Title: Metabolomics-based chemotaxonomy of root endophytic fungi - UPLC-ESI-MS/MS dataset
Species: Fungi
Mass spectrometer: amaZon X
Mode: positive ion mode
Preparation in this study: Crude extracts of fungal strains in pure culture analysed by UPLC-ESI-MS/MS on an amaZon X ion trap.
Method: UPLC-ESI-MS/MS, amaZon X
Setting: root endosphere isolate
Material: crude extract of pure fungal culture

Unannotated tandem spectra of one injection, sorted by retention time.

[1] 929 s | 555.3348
235.032/15;
235.928/16;
243.053/14;
258.991/15;
269.098/20;
282.977/15;
286.057/52;
297.152/28;
313.086/13;
327.232/21;
360.112/14;
371.207/15;
403.447/16;
407.396/25;
431.679/22;
436.397/13;
449.171/21;
450.106/17;
467.293/15;
482.366/20;
493.350/100;
494.211/19;
511.147/67;
512.191/22;
513.285/22;
527.178/21;
537.327/32;
539.337/20

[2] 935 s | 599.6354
200.107/8;
317.118/25;
324.251/26;
358.141/36;
359.119/9;
380.408/13;
386.110/100;
387.143/12;
388.172/70;
389.197/12;
404.067/9;
449.219/14;
455.301/32;
456.443/15;
493.313/12;
511.203/19;
531.322/47;
531.485/13;
532.446/23;
538.093/10;
552.491/24;
555.156/30;
556.167/27;
559.679/10;
580.208/9;
581.201/10;
581.496/16;
582.523/15

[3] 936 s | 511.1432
283.122/58;
284.162/17;
293.210/13;
296.325/77;
297.252/35;
324.252/100;
327.030/16;
327.188/22;
343.067/20;
350.392/24;
351.360/13;
368.257/13;
371.119/16;
396.357/31;
397.360/20;
422.356/20;
437.403/28;
438.191/31;
438.444/12;
439.357/15;
440.430/18;
449.253/15;
465.327/12;
467.276/29;
491.306/11;
492.396/12;
493.259/39;
495.358/25

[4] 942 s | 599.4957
225.178/12;
285.956/12;
353.201/11;
358.012/19;
358.250/17;
360.111/21;
380.325/26;
386.105/100;
387.124/15;
388.202/44;
423.199/13;
433.010/14;
449.074/19;
467.257/22;
493.203/26;
511.189/23;
513.237/15;
531.241/13;
532.399/14;
554.380/12;
555.224/64;
568.981/21;
571.522/10;
580.452/25;
581.371/72;
582.157/12;
582.493/17;
597.367/38

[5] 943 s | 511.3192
283.128/55;
296.320/87;
297.302/86;
303.080/38;
324.353/100;
325.298/36;
327.168/42;
343.162/34;
350.380/27;
355.215/32;
371.198/26;
379.451/27;
393.239/31;
422.363/50;
437.447/71;
438.381/61;
439.375/29;
440.434/45;
465.184/34;
466.240/26;
467.268/45;
491.411/58;
492.417/50;
493.292/63;
494.251/33;
495.163/53;
509.100/30;
509.436/57

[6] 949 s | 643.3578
273.174/29;
283.191/35;
316.156/19;
359.151/26;
371.231/100;
372.198/28;
389.241/18;
408.022/17;
427.496/19;
429.323/18;
465.201/20;
473.168/44;
493.200/19;
519.491/28;
537.263/27;
555.205/59;
557.310/18;
572.366/26;
599.256/89;
600.359/19;
607.483/19;
624.334/24;
624.874/18;
625.336/41;
626.099/20;
626.378/25;
627.253/17;
641.323/67

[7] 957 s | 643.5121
215.139/11;
256.178/7;
257.001/7;
283.250/10;
328.084/10;
371.141/10;
390.181/7;
397.304/39;
413.314/100;
430.206/14;
433.192/10;
448.228/8;
449.199/10;
469.334/7;
473.196/11;
474.155/16;
475.207/38;
511.140/10;
537.229/9;
555.250/19;
557.339/9;
581.183/13;
599.323/42;
600.340/15;
625.195/10;
626.441/11;
627.436/14;
641.425/34

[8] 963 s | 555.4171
176.961/6;
239.178/5;
273.095/14;
283.153/6;
296.303/17;
297.259/18;
314.260/7;
327.234/7;
347.118/6;
371.107/6;
388.150/5;
461.295/13;
462.374/8;
467.213/8;
477.491/4;
483.272/5;
507.217/8;
511.215/22;
519.365/100;
520.409/35;
528.274/6;
535.541/27;
535.690/5;
536.490/10;
538.399/6;
539.081/6;
539.354/16;
553.537/12

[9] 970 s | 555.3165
256.322/8;
257.182/7;
273.073/7;
275.104/5;
296.289/28;
297.262/37;
304.055/5;
313.043/10;
314.311/18;
315.343/17;
324.339/6;
325.360/17;
347.084/6;
359.366/6;
371.212/9;
386.100/12;
452.966/5;
461.329/11;
462.504/8;
493.198/7;
511.208/29;
519.388/99;
520.357/16;
535.532/100;
536.689/12;
537.362/19;
539.294/6;
553.306/23

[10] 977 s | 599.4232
284.907/30;
313.187/84;
317.172/29;
324.293/20;
331.179/16;
343.187/17;
358.084/42;
380.407/23;
386.106/84;
388.179/42;
413.089/19;
423.100/21;
432.009/27;
433.240/44;
499.283/21;
511.319/48;
512.233/21;
514.366/20;
537.268/22;
543.241/24;
555.277/100;
555.920/19;
556.156/27;
579.284/24;
580.825/28;
581.509/40;
582.400/39;
597.399/36

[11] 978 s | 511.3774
147.959/19;
243.174/25;
256.220/49;
282.917/19;
283.133/21;
296.284/81;
297.318/100;
303.030/28;
324.241/62;
325.259/18;
327.151/55;
343.106/38;
368.295/54;
381.246/20;
422.356/32;
423.278/17;
438.380/52;
439.456/26;
440.405/18;
449.103/38;
465.371/46;
465.977/24;
467.281/64;
491.188/27;
492.489/21;
493.423/18;
495.334/27;
509.267/23

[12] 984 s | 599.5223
177.053/18;
247.775/21;
273.084/21;
278.178/19;
321.180/19;
323.325/23;
330.178/24;
348.116/18;
358.094/48;
360.296/32;
370.212/39;
386.160/100;
388.126/72;
405.119/21;
424.160/49;
429.358/30;
433.187/32;
449.492/19;
511.279/30;
513.207/29;
528.453/17;
537.262/20;
545.178/17;
555.249/92;
581.342/35;
583.147/19;
584.053/22;
589.115/19
